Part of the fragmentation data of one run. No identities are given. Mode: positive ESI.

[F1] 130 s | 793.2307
262.993 : 25 | 282.920 : 39 | 313.051 : 26 | 398.081 : 26 | 411.953 : 33 | 452.072 : 25 | 484.078 : 31 | 488.574 : 27 | 554.521 : 30 | 555.987 : 31 | 588.099 : 28 | 599.115 : 26 | 656.181 : 41 | 706.026 : 38 | 773.250 : 49 | 779.182 : 25 | 791.236 : 79 | 793.229 : 1000

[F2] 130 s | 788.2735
273.007 : 62 | 398.092 : 135 | 399.092 : 109 | 455.121 : 64 | 524.129 : 80 | 542.148 : 170 | 583.053 : 86 | 598.173 : 84 | 599.163 : 184 | 635.136 : 71 | 743.254 : 87 | 744.261 : 89 | 753.253 : 217 | 755.237 : 68 | 769.255 : 87 | 771.251 : 1000 | 772.248 : 314 | 773.238 : 158

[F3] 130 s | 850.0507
406.037 : 83 | 506.037 : 84 | 520.489 : 99 | 565.116 : 104 | 598.254 : 96 | 676.981 : 99 | 678.001 : 133 | 704.227 : 88 | 728.915 : 113 | 779.185 : 189 | 780.166 : 124 | 785.213 : 149 | 793.225 : 1000 | 794.254 : 138 | 801.165 : 131 | 807.991 : 730 | 808.991 : 128 | 845.187 : 201

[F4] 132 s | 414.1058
165.028 : 178 | 195.994 : 172 | 215.147 : 180 | 247.045 : 247 | 253.034 : 188 | 265.252 : 192 | 270.081 : 172 | 288.042 : 260 | 308.117 : 170 | 312.049 : 194 | 316.005 : 188 | 323.976 : 192 | 334.956 : 182 | 340.930 : 180 | 352.092 : 184 | 396.113 : 184 | 405.101 : 1000 | 414.109 : 174

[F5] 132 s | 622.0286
220.028 : 140 | 305.970 : 110 | 358.912 : 102 | 360.945 : 132 | 363.012 : 111 | 374.972 : 96 | 390.965 : 115 | 415.974 : 148 | 418.066 : 153 | 419.129 : 118 | 432.987 : 104 | 495.043 : 148 | 500.590 : 92 | 505.001 : 142 | 539.997 : 201 | 558.026 : 121 | 602.037 : 132 | 622.028 : 1000

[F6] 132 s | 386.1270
180.990 : 394 | 199.013 : 323 | 201.101 : 335 | 212.114 : 368 | 215.182 : 443 | 232.086 : 420 | 238.022 : 563 | 253.046 : 469 | 258.973 : 375 | 263.118 : 384 | 282.046 : 378 | 298.136 : 326 | 307.046 : 371 | 312.058 : 472 | 313.071 : 329 | 340.108 : 345 | 356.074 : 505 | 370.090 : 1000

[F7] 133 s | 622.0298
217.015 : 76 | 269.996 : 152 | 352.950 : 93 | 355.146 : 86 | 358.935 : 102 | 369.026 : 96 | 396.913 : 161 | 413.990 : 111 | 442.090 : 96 | 454.016 : 170 | 495.300 : 78 | 502.162 : 51 | 511.991 : 56 | 531.578 : 100 | 540.005 : 285 | 543.598 : 36 | 576.961 : 125 | 622.031 : 1000

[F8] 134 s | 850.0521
380.154 : 77 | 500.387 : 81 | 515.845 : 63 | 539.864 : 79 | 540.021 : 99 | 558.938 : 103 | 561.845 : 98 | 594.934 : 78 | 627.987 : 73 | 631.333 : 74 | 772.444 : 67 | 781.247 : 62 | 793.249 : 340 | 794.228 : 159 | 807.995 : 1000 | 808.155 : 61 | 808.993 : 192 | 809.385 : 72

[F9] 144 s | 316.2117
165.075 : 113 | 173.081 : 103 | 181.063 : 91 | 184.167 : 243 | 185.173 : 125 | 193.107 : 97 | 204.887 : 52 | 215.148 : 118 | 216.134 : 88 | 219.081 : 96 | 237.102 : 107 | 258.036 : 113 | 258.082 : 77 | 260.146 : 97 | 270.148 : 82 | 280.875 : 65 | 298.082 : 81 | 316.211 : 1000

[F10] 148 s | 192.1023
192.102 : 1000 | 192.468 : 54

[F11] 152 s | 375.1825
173.129 : 100 | 175.079 : 133 | 177.075 : 72 | 189.058 : 68 | 196.057 : 61 | 199.109 : 238 | 203.070 : 267 | 205.115 : 66 | 215.059 : 73 | 215.101 : 81 | 217.119 : 296 | 227.110 : 90 | 234.094 : 95 | 245.119 : 289 | 258.185 : 66 | 277.143 : 102 | 295.153 : 1000 | 295.203 : 78

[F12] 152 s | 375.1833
171.121 : 86 | 175.082 : 114 | 183.114 : 147 | 185.025 : 80 | 189.090 : 142 | 189.126 : 76 | 199.117 : 250 | 200.115 : 93 | 203.069 : 381 | 217.122 : 468 | 218.125 : 83 | 245.119 : 379 | 246.122 : 130 | 259.135 : 69 | 277.136 : 80 | 295.152 : 1000 | 296.152 : 286 | 298.162 : 69

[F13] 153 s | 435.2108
184.146 : 88 | 191.114 : 104 | 193.089 : 84 | 199.109 : 174 | 203.071 : 131 | 217.122 : 411 | 221.111 : 82 | 246.126 : 133 | 256.098 : 79 | 263.048 : 99 | 277.145 : 131 | 282.089 : 94 | 286.956 : 75 | 295.153 : 1000 | 313.163 : 238 | 402.804 : 82 | 420.185 : 89 | 435.209 : 129

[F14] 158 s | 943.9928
279.091 : 108 | 301.070 : 247 | 365.033 : 135 | 466.102 : 130 | 508.000 : 113 | 549.100 : 182 | 559.561 : 158 | 560.042 : 154 | 566.004 : 128 | 607.051 : 125 | 704.576 : 111 | 737.073 : 123 | 742.460 : 182 | 770.648 : 120 | 773.943 : 115 | 820.292 : 115 | 935.196 : 106 | 943.987 : 1000

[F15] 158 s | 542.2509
185.099 : 58 | 219.084 : 56 | 250.979 : 78 | 252.985 : 47 | 295.156 : 55 | 296.161 : 65 | 313.172 : 73 | 326.072 : 56 | 330.717 : 54 | 356.942 : 72 | 421.187 : 234 | 439.194 : 102 | 440.186 : 52 | 441.201 : 60 | 498.263 : 1000 | 499.160 : 61 | 499.259 : 127 | 500.266 : 95

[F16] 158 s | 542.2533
199.108 : 75 | 203.075 : 107 | 245.116 : 109 | 280.959 : 61 | 295.151 : 185 | 318.093 : 76 | 368.037 : 58 | 372.139 : 83 | 373.261 : 64 | 379.968 : 60 | 403.178 : 70 | 421.177 : 202 | 422.185 : 70 | 433.289 : 68 | 439.190 : 198 | 441.203 : 105 | 498.262 : 1000 | 499.267 : 390

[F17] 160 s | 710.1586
185.100 : 1000 | 186.102 : 119 | 189.076 : 87 | 229.089 : 161 | 275.054 : 73 | 365.981 : 115 | 369.073 : 78 | 402.477 : 114 | 431.995 : 107 | 432.997 : 73 | 449.965 : 98 | 484.915 : 71 | 503.172 : 84 | 523.414 : 77 | 581.244 : 74 | 666.173 : 249 | 667.193 : 109 | 668.157 : 107

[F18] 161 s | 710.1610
185.100 : 1000 | 186.097 : 93 | 187.099 : 70 | 252.078 : 63 | 299.074 : 61 | 329.867 : 63 | 398.943 : 60 | 409.930 : 68 | 436.167 : 67 | 438.963 : 72 | 446.880 : 58 | 500.156 : 65 | 514.168 : 58 | 528.282 : 64 | 552.168 : 65 | 601.225 : 56 | 666.169 : 335 | 667.180 : 109

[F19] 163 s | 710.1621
185.099 : 1000 | 186.103 : 181 | 218.082 : 50 | 229.092 : 66 | 310.121 : 52 | 336.968 : 47 | 350.668 : 56 | 376.045 : 46 | 425.118 : 50 | 514.959 : 47 | 541.029 : 50 | 574.229 : 190 | 600.207 : 47 | 601.216 : 72 | 638.575 : 54 | 666.168 : 528 | 667.172 : 212 | 668.178 : 98

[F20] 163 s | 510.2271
179.088 : 59 | 203.069 : 84 | 221.079 : 146 | 235.125 : 69 | 245.120 : 163 | 261.091 : 92 | 263.123 : 106 | 264.132 : 82 | 277.836 : 80 | 323.167 : 67 | 388.178 : 77 | 389.151 : 240 | 407.170 : 216 | 408.169 : 147 | 433.939 : 78 | 466.239 : 1000 | 467.239 : 276 | 468.233 : 109

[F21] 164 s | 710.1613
185.100 : 1000 | 186.104 : 147 | 187.100 : 82 | 196.065 : 41 | 229.090 : 49 | 286.055 : 34 | 461.137 : 36 | 505.128 : 34 | 540.144 : 47 | 557.787 : 45 | 560.222 : 52 | 574.236 : 199 | 575.249 : 49 | 666.172 : 521 | 667.172 : 168 | 668.162 : 83 | 669.178 : 45 | 710.163 : 37

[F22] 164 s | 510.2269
186.108 : 48 | 203.073 : 65 | 219.046 : 39 | 221.080 : 208 | 222.081 : 40 | 235.134 : 60 | 245.114 : 79 | 263.128 : 107 | 281.140 : 80 | 345.161 : 37 | 350.123 : 42 | 389.159 : 223 | 390.158 : 36 | 407.164 : 238 | 408.166 : 58 | 466.238 : 1000 | 467.243 : 232 | 468.236 : 44

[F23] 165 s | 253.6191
171.112 : 113 | 184.093 : 108 | 185.060 : 126 | 185.100 : 344 | 186.106 : 1000 | 187.081 : 69 | 187.104 : 76 | 187.170 : 69 | 189.090 : 111 | 189.122 : 74 | 197.058 : 116 | 199.111 : 217 | 203.071 : 126 | 204.072 : 100 | 217.078 : 96 | 217.122 : 123 | 221.085 : 71 | 230.095 : 420

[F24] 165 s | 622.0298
188.035 : 103 | 209.080 : 98 | 215.123 : 91 | 301.066 : 83 | 308.138 : 92 | 315.096 : 75 | 316.043 : 87 | 382.981 : 81 | 409.028 : 130 | 424.967 : 79 | 428.103 : 82 | 475.986 : 106 | 524.032 : 99 | 525.068 : 85 | 528.274 : 103 | 540.015 : 122 | 575.233 : 85 | 622.026 : 1000

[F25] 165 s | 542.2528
199.113 : 47 | 203.074 : 58 | 217.126 : 83 | 227.053 : 49 | 227.105 : 49 | 246.129 : 83 | 259.128 : 52 | 295.155 : 126 | 296.155 : 48 | 403.166 : 155 | 404.180 : 66 | 421.176 : 180 | 422.183 : 67 | 423.177 : 51 | 439.195 : 162 | 498.262 : 1000 | 499.264 : 392 | 500.263 : 155

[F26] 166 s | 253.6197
171.115 : 91 | 175.079 : 129 | 185.097 : 295 | 186.106 : 1000 | 187.109 : 75 | 189.090 : 77 | 189.129 : 67 | 195.096 : 68 | 199.111 : 168 | 200.120 : 109 | 201.124 : 85 | 202.140 : 73 | 203.075 : 97 | 203.104 : 117 | 217.124 : 113 | 229.087 : 67 | 230.097 : 608 | 245.111 : 82

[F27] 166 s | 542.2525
199.113 : 51 | 201.131 : 39 | 203.070 : 77 | 227.109 : 46 | 245.115 : 42 | 259.134 : 37 | 295.157 : 116 | 371.150 : 36 | 389.151 : 58 | 403.166 : 125 | 407.162 : 45 | 421.177 : 210 | 422.184 : 42 | 439.189 : 150 | 440.193 : 45 | 498.262 : 1000 | 499.266 : 336 | 500.264 : 107

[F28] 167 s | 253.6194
171.119 : 109 | 183.115 : 128 | 185.061 : 178 | 185.096 : 295 | 186.106 : 1000 | 187.101 : 75 | 189.128 : 105 | 199.113 : 91 | 202.137 : 92 | 203.070 : 160 | 217.125 : 140 | 225.158 : 83 | 228.116 : 93 | 229.090 : 104 | 230.094 : 323 | 231.090 : 78 | 237.090 : 111 | 245.114 : 94

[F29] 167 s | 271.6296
171.119 : 362 | 185.100 : 434 | 186.104 : 1000 | 187.083 : 101 | 187.111 : 257 | 188.101 : 157 | 194.071 : 128 | 199.113 : 438 | 200.113 : 144 | 201.134 : 105 | 203.069 : 435 | 213.088 : 105 | 217.124 : 289 | 227.106 : 196 | 228.115 : 141 | 230.095 : 814 | 245.118 : 131 | 259.131 : 182

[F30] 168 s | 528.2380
175.076 : 114 | 201.091 : 356 | 202.065 : 107 | 249.094 : 129 | 251.104 : 174 | 286.044 : 109 | 313.146 : 141 | 345.165 : 114 | 389.146 : 166 | 407.160 : 292 | 425.169 : 128 | 429.146 : 124 | 430.220 : 104 | 445.147 : 344 | 466.228 : 146 | 484.250 : 1000 | 485.246 : 536 | 528.243 : 107

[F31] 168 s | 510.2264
175.073 : 26 | 199.110 : 49 | 221.083 : 124 | 221.116 : 37 | 235.135 : 21 | 245.119 : 74 | 263.127 : 40 | 264.126 : 26 | 279.107 : 35 | 389.149 : 105 | 390.151 : 38 | 407.162 : 194 | 408.165 : 41 | 422.250 : 20 | 466.236 : 1000 | 467.239 : 218 | 468.237 : 60 | 469.242 : 23

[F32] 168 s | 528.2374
201.092 : 235 | 286.057 : 173 | 297.988 : 145 | 315.092 : 166 | 327.150 : 171 | 333.092 : 145 | 347.161 : 150 | 379.100 : 173 | 391.953 : 135 | 404.086 : 138 | 407.161 : 520 | 422.244 : 155 | 425.178 : 342 | 484.245 : 1000 | 485.251 : 323 | 486.237 : 138 | 496.971 : 138 | 498.157 : 161

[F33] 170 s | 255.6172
171.119 : 89 | 175.080 : 151 | 181.098 : 117 | 184.085 : 91 | 185.097 : 344 | 186.106 : 1000 | 187.110 : 195 | 199.115 : 120 | 200.118 : 81 | 201.126 : 79 | 203.070 : 123 | 217.122 : 329 | 218.127 : 70 | 227.106 : 93 | 229.085 : 119 | 230.095 : 443 | 231.098 : 105 | 245.114 : 109

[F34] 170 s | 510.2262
186.102 : 24 | 203.069 : 44 | 217.120 : 33 | 221.081 : 204 | 222.085 : 32 | 227.110 : 34 | 245.118 : 87 | 263.129 : 81 | 389.150 : 94 | 390.155 : 25 | 407.161 : 196 | 408.164 : 33 | 466.236 : 1000 | 467.242 : 177 | 468.238 : 83

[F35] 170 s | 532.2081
217.100 : 87 | 221.145 : 74 | 237.015 : 79 | 249.154 : 70 | 275.006 : 82 | 278.134 : 70 | 320.096 : 73 | 375.087 : 73 | 385.159 : 88 | 387.120 : 80 | 396.891 : 88 | 429.159 : 185 | 445.139 : 1000 | 446.143 : 231 | 446.187 : 141 | 447.131 : 97 | 447.158 : 74 | 458.168 : 129

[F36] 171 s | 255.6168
171.118 : 60 | 175.074 : 93 | 184.086 : 55 | 185.061 : 45 | 185.098 : 310 | 186.105 : 1000 | 187.109 : 112 | 188.100 : 68 | 189.088 : 51 | 199.110 : 313 | 200.123 : 45 | 201.128 : 91 | 203.070 : 76 | 204.074 : 46 | 217.120 : 193 | 227.109 : 75 | 229.086 : 109 | 230.096 : 419

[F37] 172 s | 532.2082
179.049 : 46 | 289.112 : 45 | 320.170 : 39 | 399.160 : 52 | 423.071 : 36 | 427.122 : 38 | 429.148 : 330 | 430.149 : 134 | 431.176 : 37 | 445.139 : 1000 | 446.142 : 260 | 458.167 : 263 | 459.182 : 45 | 460.203 : 36 | 466.243 : 39 | 467.241 : 41 | 474.162 : 56 | 532.206 : 37

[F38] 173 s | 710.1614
185.098 : 1000 | 186.104 : 165 | 187.093 : 37 | 436.168 : 23 | 574.230 : 82 | 575.230 : 33 | 600.211 : 27 | 666.170 : 356 | 667.176 : 172 | 668.170 : 87

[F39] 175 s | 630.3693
183.149 : 260 | 184.159 : 144 | 211.144 : 467 | 296.203 : 124 | 310.152 : 87 | 323.143 : 86 | 324.227 : 1000 | 325.232 : 283 | 326.233 : 86 | 355.190 : 90 | 359.092 : 93 | 368.224 : 98 | 387.031 : 94 | 391.185 : 87 | 409.280 : 92 | 420.233 : 95 | 457.006 : 80 | 511.919 : 90

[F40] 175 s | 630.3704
183.150 : 150 | 184.098 : 61 | 199.110 : 48 | 211.144 : 272 | 223.102 : 55 | 296.206 : 105 | 322.184 : 56 | 324.227 : 1000 | 325.230 : 324 | 337.123 : 50 | 342.002 : 50 | 374.695 : 71 | 388.180 : 48 | 409.280 : 51 | 418.664 : 72 | 461.190 : 64 | 531.056 : 48 | 584.346 : 53

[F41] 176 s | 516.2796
189.092 : 38 | 205.084 : 49 | 221.078 : 108 | 222.079 : 30 | 234.029 : 30 | 235.146 : 33 | 236.148 : 1000 | 237.153 : 161 | 245.111 : 46 | 280.109 : 33 | 322.838 : 30 | 340.045 : 33 | 380.666 : 33 | 427.271 : 30 | 469.267 : 33 | 497.187 : 29 | 514.176 : 31 | 516.276 : 117

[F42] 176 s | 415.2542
185.093 : 103 | 203.113 : 116 | 206.087 : 94 | 209.101 : 97 | 211.177 : 119 | 216.122 : 1000 | 225.091 : 93 | 232.013 : 116 | 242.138 : 350 | 251.131 : 102 | 258.042 : 100 | 259.098 : 97 | 263.097 : 92 | 265.099 : 108 | 270.132 : 131 | 275.108 : 96 | 300.106 : 93 | 310.247 : 148

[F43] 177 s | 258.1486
169.068 : 69 | 172.075 : 38 | 176.064 : 42 | 179.088 : 44 | 181.069 : 53 | 184.080 : 51 | 185.093 : 160 | 186.105 : 62 | 193.066 : 35 | 195.084 : 122 | 196.081 : 49 | 197.056 : 61 | 198.064 : 65 | 202.107 : 50 | 212.070 : 43 | 213.092 : 1000 | 214.093 : 122 | 224.017 : 49

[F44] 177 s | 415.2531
185.095 : 59 | 202.106 : 268 | 216.122 : 1000 | 217.125 : 221 | 221.980 : 91 | 226.086 : 78 | 238.098 : 56 | 239.089 : 87 | 254.114 : 59 | 261.115 : 56 | 271.044 : 69 | 281.337 : 59 | 300.097 : 89 | 309.032 : 75 | 313.160 : 60 | 343.239 : 65 | 363.027 : 63 | 398.170 : 58

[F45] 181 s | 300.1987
180.001 : 57 | 187.099 : 48 | 193.140 : 104 | 198.064 : 74 | 202.106 : 511 | 203.131 : 44 | 216.123 : 1000 | 217.035 : 50 | 217.129 : 217 | 228.140 : 54 | 230.947 : 44 | 237.101 : 81 | 239.095 : 128 | 242.156 : 48 | 253.940 : 62 | 263.875 : 47 | 267.116 : 53 | 284.135 : 59

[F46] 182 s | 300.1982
176.088 : 39 | 184.092 : 50 | 193.137 : 262 | 197.091 : 67 | 202.108 : 1000 | 204.070 : 50 | 204.838 : 37 | 216.123 : 413 | 217.129 : 98 | 225.086 : 31 | 228.129 : 61 | 239.086 : 59 | 241.049 : 39 | 241.086 : 57 | 245.008 : 39 | 281.040 : 47 | 291.900 : 39 | 297.088 : 29

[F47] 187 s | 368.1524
173.035 : 118 | 179.088 : 136 | 184.130 : 138 | 197.097 : 495 | 199.105 : 126 | 201.056 : 129 | 205.099 : 116 | 219.048 : 581 | 221.043 : 122 | 225.091 : 1000 | 233.101 : 348 | 243.090 : 144 | 245.090 : 122 | 270.148 : 327 | 284.291 : 119 | 306.123 : 131 | 324.197 : 717 | 325.198 : 151

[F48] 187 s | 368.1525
169.108 : 130 | 182.073 : 139 | 183.079 : 102 | 183.121 : 140 | 191.047 : 121 | 195.095 : 125 | 197.097 : 242 | 216.098 : 126 | 219.049 : 225 | 225.090 : 1000 | 225.127 : 118 | 226.094 : 239 | 239.948 : 117 | 261.095 : 175 | 270.148 : 220 | 271.157 : 107 | 279.112 : 114 | 324.188 : 191

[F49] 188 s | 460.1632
175.072 : 194 | 181.103 : 139 | 192.073 : 169 | 203.070 : 370 | 204.075 : 189 | 205.120 : 194 | 215.080 : 163 | 215.114 : 130 | 217.121 : 318 | 221.082 : 1000 | 222.086 : 170 | 231.087 : 129 | 245.119 : 397 | 246.120 : 128 | 259.075 : 200 | 259.156 : 129 | 277.089 : 318 | 395.131 : 205

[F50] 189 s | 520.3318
177.110 : 303 | 180.071 : 207 | 204.051 : 194 | 206.043 : 318 | 206.161 : 242 | 232.014 : 394 | 262.093 : 235 | 263.059 : 229 | 269.076 : 1000 | 270.076 : 255 | 291.058 : 401 | 293.080 : 198 | 313.079 : 516 | 369.117 : 205 | 407.009 : 250 | 428.113 : 323 | 429.129 : 958 | 455.110 : 207

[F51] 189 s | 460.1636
175.079 : 158 | 177.068 : 108 | 187.063 : 98 | 191.059 : 96 | 201.093 : 143 | 203.070 : 181 | 205.113 : 111 | 217.125 : 114 | 221.080 : 1000 | 231.078 : 97 | 235.051 : 99 | 245.117 : 299 | 246.128 : 161 | 263.125 : 147 | 310.059 : 126 | 336.161 : 105 | 343.029 : 137 | 457.233 : 95

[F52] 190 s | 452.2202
178.061 : 66 | 184.826 : 53 | 202.934 : 67 | 227.113 : 55 | 236.089 : 59 | 254.171 : 76 | 261.086 : 102 | 263.154 : 55 | 272.050 : 69 | 291.132 : 56 | 316.107 : 56 | 324.129 : 70 | 331.148 : 126 | 332.155 : 100 | 349.158 : 1000 | 350.159 : 167 | 408.235 : 198 | 418.184 : 55

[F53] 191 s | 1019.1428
234.059 : 21 | 269.077 : 68 | 270.081 : 29 | 291.055 : 39 | 455.094 : 42 | 499.082 : 24 | 501.091 : 24 | 521.065 : 1000 | 522.065 : 122 | 523.062 : 108

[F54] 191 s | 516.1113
178.065 : 185 | 182.007 : 36 | 194.080 : 38 | 203.044 : 37 | 205.060 : 117 | 222.080 : 46 | 231.014 : 410 | 234.062 : 183 | 251.066 : 36 | 269.077 : 1000 | 270.078 : 94 | 285.069 : 37 | 290.093 : 59 | 337.109 : 36 | 388.125 : 141 | 389.133 : 42 | 406.136 : 340 | 407.149 : 88

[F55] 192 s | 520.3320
195.093 : 261 | 210.007 : 217 | 229.038 : 214 | 232.014 : 261 | 263.114 : 212 | 269.077 : 591 | 270.080 : 584 | 277.066 : 214 | 291.059 : 576 | 294.143 : 350 | 313.072 : 308 | 333.090 : 291 | 406.136 : 229 | 408.047 : 222 | 429.124 : 1000 | 430.131 : 434 | 433.120 : 244 | 518.235 : 239

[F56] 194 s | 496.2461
178.062 : 99 | 188.052 : 94 | 194.040 : 205 | 205.061 : 216 | 227.040 : 100 | 231.011 : 350 | 269.077 : 251 | 278.149 : 97 | 279.129 : 109 | 294.016 : 102 | 357.199 : 144 | 365.082 : 97 | 369.118 : 96 | 375.169 : 344 | 390.968 : 105 | 406.130 : 110 | 452.255 : 1000 | 453.262 : 321

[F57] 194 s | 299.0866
175.073 : 265 | 177.091 : 105 | 194.010 : 1000 | 195.005 : 172 | 195.999 : 159 | 197.872 : 120 | 201.055 : 118 | 203.069 : 262 | 204.074 : 136 | 217.116 : 194 | 218.132 : 112 | 221.081 : 509 | 224.029 : 113 | 226.075 : 116 | 234.152 : 169 | 239.096 : 109 | 245.120 : 321 | 270.045 : 110

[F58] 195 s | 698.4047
197.121 : 215 | 213.098 : 158 | 268.163 : 665 | 269.162 : 171 | 353.255 : 399 | 376.969 : 153 | 381.246 : 1000 | 408.253 : 160 | 411.322 : 218 | 424.285 : 160 | 452.285 : 215 | 514.284 : 819 | 515.301 : 187 | 520.147 : 161 | 528.685 : 163 | 565.369 : 147 | 574.158 : 173 | 596.658 : 148

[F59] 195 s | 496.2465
175.029 : 125 | 188.055 : 147 | 189.089 : 161 | 213.092 : 258 | 216.046 : 181 | 231.012 : 227 | 231.136 : 187 | 234.060 : 262 | 249.111 : 140 | 263.096 : 166 | 269.074 : 337 | 341.048 : 157 | 343.155 : 151 | 375.166 : 438 | 376.183 : 139 | 451.375 : 132 | 452.255 : 1000 | 453.262 : 409

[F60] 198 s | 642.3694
167.153 : 33 | 195.150 : 163 | 209.065 : 37 | 223.145 : 1000 | 224.146 : 121 | 305.063 : 36 | 315.188 : 40 | 321.129 : 42 | 324.230 : 48 | 325.098 : 53 | 336.227 : 472 | 337.232 : 85 | 343.115 : 97 | 344.120 : 55 | 346.165 : 37 | 361.126 : 52 | 397.150 : 44 | 421.281 : 109

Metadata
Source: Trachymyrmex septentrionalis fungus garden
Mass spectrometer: maXis
This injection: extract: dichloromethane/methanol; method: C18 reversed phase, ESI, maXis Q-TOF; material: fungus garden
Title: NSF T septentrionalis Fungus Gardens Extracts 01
